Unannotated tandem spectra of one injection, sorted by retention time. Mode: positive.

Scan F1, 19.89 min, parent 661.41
strong (>30%): 643.64 602.60 601.56
medium (5-30%): 625.66 617.40 603.35 592.48 585.61 583.70 571.83 566.56 565.85 529.48 511.46 499.48 489.63 481.46 451.59 336.48 317.71
weak (<5%): 629.49 577.52 573.74 557.30 541.52 510.69 469.53 442.81 433.88 397.42 285.22 213.02

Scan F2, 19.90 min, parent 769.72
strong (>30%): 725.58 551.54
medium (5-30%): 709.64 665.57 491.55
weak (<5%): 683.59

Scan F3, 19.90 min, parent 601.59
strong (>30%): 583.57 451.58 433.50 397.47
medium (5-30%): 565.62 529.56 513.52 469.42 450.97 415.49 411.54 393.35 381.42 379.43 375.48 363.48
weak (<5%): 468.38 395.48 347.47 339.48 319.32 309.43 291.23

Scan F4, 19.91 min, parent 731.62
strong (>30%): 671.50 435.46
medium (5-30%): 713.60 687.60 686.78 653.63 495.43 477.46 453.58 417.47 399.48
weak (<5%): 712.62

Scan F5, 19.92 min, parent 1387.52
strong (>30%): 1344.09 1342.92 1328.03 1327.05
medium (5-30%): 1368.73 1357.90 1356.97 1356.18 1337.07 1328.71 1284.01 952.77 903.70 827.09 771.36 727.79 683.30 667.82 665.88 651.60 643.70 641.60 621.80 607.63
weak (<5%): 1358.58 1301.28 1283.06 1169.44 1103.68 808.80 745.87 727.04 707.70 701.56 694.43 684.50

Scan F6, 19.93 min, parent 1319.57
strong (>30%): 1274.85 1259.99 1259.00
medium (5-30%): 1301.93 1300.93 1291.76 1286.81 1275.96 1274.05 1229.29 1119.98 976.64 684.80 683.73 642.57 641.56 613.97
weak (<5%): 1303.10 1296.97 1257.86 1242.40 1213.19 1157.92 1155.67 1041.90 993.78 827.41 825.60 702.06 685.96 640.56

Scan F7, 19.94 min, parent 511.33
strong (>30%): 493.38 451.36 433.53 397.43 353.36 207.36
medium (5-30%): 481.71 451.98 441.51 437.24 409.41 407.65 395.58 391.70 385.33 381.43 377.38 361.59 334.89 333.17 323.58 321.24 299.43 291.39 273.19 241.11 213.08 210.14
weak (<5%): 443.06 375.42 350.13 297.21 293.29 255.49 227.27 177.35

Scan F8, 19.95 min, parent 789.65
strong (>30%): 771.63 745.63 727.68

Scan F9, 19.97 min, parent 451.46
strong (>30%): 433.50
medium (5-30%): 423.53 415.57 405.57 381.48 379.51 377.39 361.41 353.41 343.30 335.34 323.36 311.30 307.18 293.38 277.41 267.35
weak (<5%): 434.53 395.42 349.30 345.45 325.38 319.32 299.08 275.19 265.37 263.21 253.14 239.26 227.09 225.05 213.22 170.77 160.96

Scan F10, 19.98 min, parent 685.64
strong (>30%): 667.57 625.49 527.49
medium (5-30%): 685.75 670.62 669.64 655.58 641.48 626.63 528.52 467.46 449.54
weak (<5%): 654.83 611.50 553.64 431.46

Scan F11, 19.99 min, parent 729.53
strong (>30%): 711.61 685.59 684.61 669.61 625.61
medium (5-30%): 710.70 668.76 667.59 651.51 624.59 615.59 511.46 510.55 493.54 451.45 433.45 397.56
weak (<5%): 686.64 643.61 623.80 607.77 475.60 415.62

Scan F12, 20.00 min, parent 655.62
strong (>30%): 655.66 637.57 493.58 475.48 459.47
medium (5-30%): 640.69 627.32 625.67 625.06 612.08 611.46 597.56 595.41 593.49 569.69 565.62 555.54 553.49 551.51 539.43 535.68 527.58 525.56 524.34 523.38 505.46 478.58 437.32 419.49
weak (<5%): 598.59 577.61 528.66 492.65 427.52 425.63 281.36

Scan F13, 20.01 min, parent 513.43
strong (>30%): 495.27 485.18 481.55 453.50 443.44 435.48 417.59 415.47 397.40 365.56 281.30
medium (5-30%): 483.43 477.45 469.37 451.55 429.53 428.28 425.64 409.46 407.75 399.55 390.45 383.86 383.20 381.32 371.29 362.46 347.50 339.51 335.31 313.50 297.54 295.38 255.36 227.11 211.43

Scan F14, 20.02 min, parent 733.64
strong (>30%): 715.67 673.58 507.39 437.48
medium (5-30%): 689.60 663.60 655.65 539.40 497.60 467.40 455.57 436.43 435.56 419.53 418.52 417.40 381.60
weak (<5%): 697.65 619.64 571.48 514.60 508.47 454.44 383.42 382.55

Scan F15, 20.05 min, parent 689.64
strong (>30%): 671.56 453.44 399.36
medium (5-30%): 645.55 617.54 471.59 435.50 417.51 381.48 219.00
weak (<5%): 653.58 395.38 365.52 363.40 253.31 201.11

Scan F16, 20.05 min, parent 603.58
strong (>30%): 585.50 471.48 453.46 435.48
medium (5-30%): 567.59 531.49 417.42 399.43 395.52 381.44 379.39 365.53 363.43 247.26
weak (<5%): 413.56 397.46 383.39 377.51 349.33 265.35 239.25

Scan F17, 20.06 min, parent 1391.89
strong (>30%): 1348.00 1347.07 1332.94 1331.98 1331.00
medium (5-30%): 1373.88 1373.16 1334.06 1329.88 1313.98 1287.29 1260.01 1259.03 858.86 790.64 789.74 787.35 771.63 770.69 743.64 730.63 729.72 728.51 727.51 686.57 685.58 684.76 667.67 665.57 659.68 644.71 643.57 642.62 624.74 571.56 519.83

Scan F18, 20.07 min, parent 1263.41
strong (>30%): 1244.97 1218.87 1205.75 1197.40 1148.23 1112.95 997.79 889.38 876.99 846.14 832.73 729.60 671.67 649.91 644.02 641.55 631.85 587.50 556.22
medium (5-30%): 1203.64 1170.86 1152.33 1121.02 920.86 888.25 822.58 820.64 810.44 789.71 749.32 728.06 709.39 645.91 557.65 511.51 487.45

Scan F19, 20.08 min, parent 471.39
strong (>30%): 453.58
medium (5-30%): 435.51 399.47 381.43
weak (<5%): 417.49 395.45 363.29 257.22 253.25

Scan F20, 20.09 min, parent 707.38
strong (>30%): 689.59 688.56 617.56
medium (5-30%): 671.58 663.51 643.47 634.37 471.50 453.49 452.50 435.55 417.60 413.50 399.40 395.47 381.41 380.72 363.41 219.03 201.16
weak (<5%): 692.69 670.76 647.62 646.53 645.57 599.66 489.58 470.48 434.57 400.48 398.33 397.26 377.30 349.41 253.25

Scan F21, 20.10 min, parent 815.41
strong (>30%): 797.55 771.69 770.80 755.59 727.66
medium (5-30%): 796.85 772.67 754.93 753.66 737.65 726.72 711.71 710.67 693.56 667.55 493.58 475.41 451.58 433.47 415.47
weak (<5%): 701.71 510.54

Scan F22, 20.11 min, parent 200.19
strong (>30%): 172.04 157.95
medium (5-30%): 200.09 182.01
weak (<5%): 157.03 146.00 131.90

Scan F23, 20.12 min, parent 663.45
strong (>30%): 645.62 603.48 531.49 483.51
medium (5-30%): 663.66 648.47 627.71 619.68 613.69 605.69 601.51 599.54 587.32 567.73 565.45 563.59 562.27 549.36 519.42 513.48 501.66 499.59 491.44 489.48 473.37 471.52 437.43 435.38 428.18 417.43 415.50 407.39 363.38 353.45 352.26 351.11

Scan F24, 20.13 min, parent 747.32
strong (>30%): 729.66 728.57 703.55 702.59 687.65 686.67 614.50
medium (5-30%): 714.57 705.62 704.65 688.68 685.63 669.61 668.65 628.65 615.57 511.50 493.71 451.56 433.39 396.47
weak (<5%): 689.75 684.83 670.61 667.78 643.41 642.38 625.67 529.60 528.41 493.06 468.60 439.41

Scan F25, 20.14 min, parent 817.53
strong (>30%): 799.61 798.58 773.58 772.53 757.60 756.60
medium (5-30%): 785.59 767.55 755.59 739.59 738.48 729.67 728.71 713.66 712.59 515.54 435.50 434.46 417.53
weak (<5%): 741.76 699.56 694.76 495.50 494.48 477.55 476.50 452.61 416.47 281.22

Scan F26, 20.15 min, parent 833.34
strong (>30%): 815.54 789.64 788.71
medium (5-30%): 814.65 801.65 787.83 773.62 772.79 771.73 728.56 539.40 535.48 507.64
weak (<5%): 797.74 783.60 770.60 755.60 745.70 729.60 523.43 522.37

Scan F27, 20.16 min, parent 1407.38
strong (>30%): 1389.06 1346.96
medium (5-30%): 1390.13 1363.04 1349.96 1348.98 1348.15 1345.32 787.75 769.60 744.77 710.62 709.61 666.58 665.67
weak (<5%): 1391.46 999.36 746.67 745.68 728.65 725.76 701.67 699.82 639.68 625.82

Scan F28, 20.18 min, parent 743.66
strong (>30%): 725.62 683.60 665.62 611.50
medium (5-30%): 699.72 685.58 684.55 625.53 612.58
weak (<5%): 698.78 666.59 605.64 567.55 439.38

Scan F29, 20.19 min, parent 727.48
strong (>30%): 683.56 509.49
medium (5-30%): 709.53 641.59 623.59
weak (<5%): 667.61 491.56

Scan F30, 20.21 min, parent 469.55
strong (>30%): 451.56 433.52
medium (5-30%): 423.59 415.40 397.46 393.36 379.41 339.49 317.62 305.36 293.28 279.92 275.32 273.34 257.24 255.26 227.28 209.35 175.31
weak (<5%): 452.48 436.81 434.43 411.34 399.56 381.36 361.44 359.19 351.50 337.32 325.38 290.11 287.24 285.28 279.28 267.28 223.23

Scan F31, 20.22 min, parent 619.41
strong (>30%): 604.59 601.57 589.67 549.50 487.58 469.55 457.55
medium (5-30%): 619.71 591.58 587.66 583.64 577.68 574.91 573.53 561.48 559.31 557.32 545.43 533.48 531.27 529.50 521.45 504.65 493.46 489.48 451.53 439.45 407.50 401.42 399.39 397.41 381.48 379.42 375.42 361.44 325.45

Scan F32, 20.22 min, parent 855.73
strong (>30%): 811.53 767.67 707.63 551.62
medium (5-30%): 837.58 795.60 751.60 741.67 725.72 647.59 491.59
weak (<5%): 793.62 769.56 749.65 697.53 533.62

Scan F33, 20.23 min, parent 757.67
strong (>30%): 713.61 653.56
medium (5-30%): 697.58 593.65 539.52
weak (<5%): 671.62 521.54

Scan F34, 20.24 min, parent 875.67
strong (>30%): 857.58 831.60 813.64 787.68 769.72
medium (5-30%): 570.63 553.66
weak (<5%): 727.82 709.69 571.64 569.58 535.61

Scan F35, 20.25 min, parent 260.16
strong (>30%): 245.13 218.15
medium (5-30%): 243.21 242.11 232.17 229.10 227.99 227.10 217.44 216.09 200.10 192.06

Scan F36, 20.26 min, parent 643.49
strong (>30%): 625.44 583.49
medium (5-30%): 565.49 493.49 475.53 451.48 433.48 415.52
weak (<5%): 511.53

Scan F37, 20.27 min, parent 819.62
strong (>30%): 801.69 775.60 759.47 757.66
medium (5-30%): 787.48 783.64 741.52 437.54 419.40
weak (<5%): 739.62 731.60 715.71 689.60 583.78 479.55 436.43 435.56 417.46 305.12

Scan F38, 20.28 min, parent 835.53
strong (>30%): 817.67 541.44 535.50
medium (5-30%): 814.63 813.48 791.66 775.68 773.74 765.58 747.71 738.52 705.51 673.66 655.65 569.55 567.47 507.44
weak (<5%): 815.73 799.65 790.59 777.64 769.80 751.46 679.36 609.73 536.57 513.36 511.43 495.48 471.45 443.22 369.45 313.18

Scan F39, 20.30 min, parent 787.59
strong (>30%): 769.60 768.79 743.68 725.71 569.63
medium (5-30%): 742.67 727.70 726.78 724.65 709.71 683.69 682.67 665.67 551.65
weak (<5%): 701.72

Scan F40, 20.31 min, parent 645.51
strong (>30%): 585.59
medium (5-30%): 627.61 584.50 567.49 495.39 453.52 452.44 435.42
weak (<5%): 586.56 513.42 477.44 434.44

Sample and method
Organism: Actaea racemosa
MS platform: LTQ XL
Material: seed extract
Project: Analysis of botanicals and botanical supplements by LC-MS/MS-based molecular networking: approaches for annotating plant metabolites and authentication
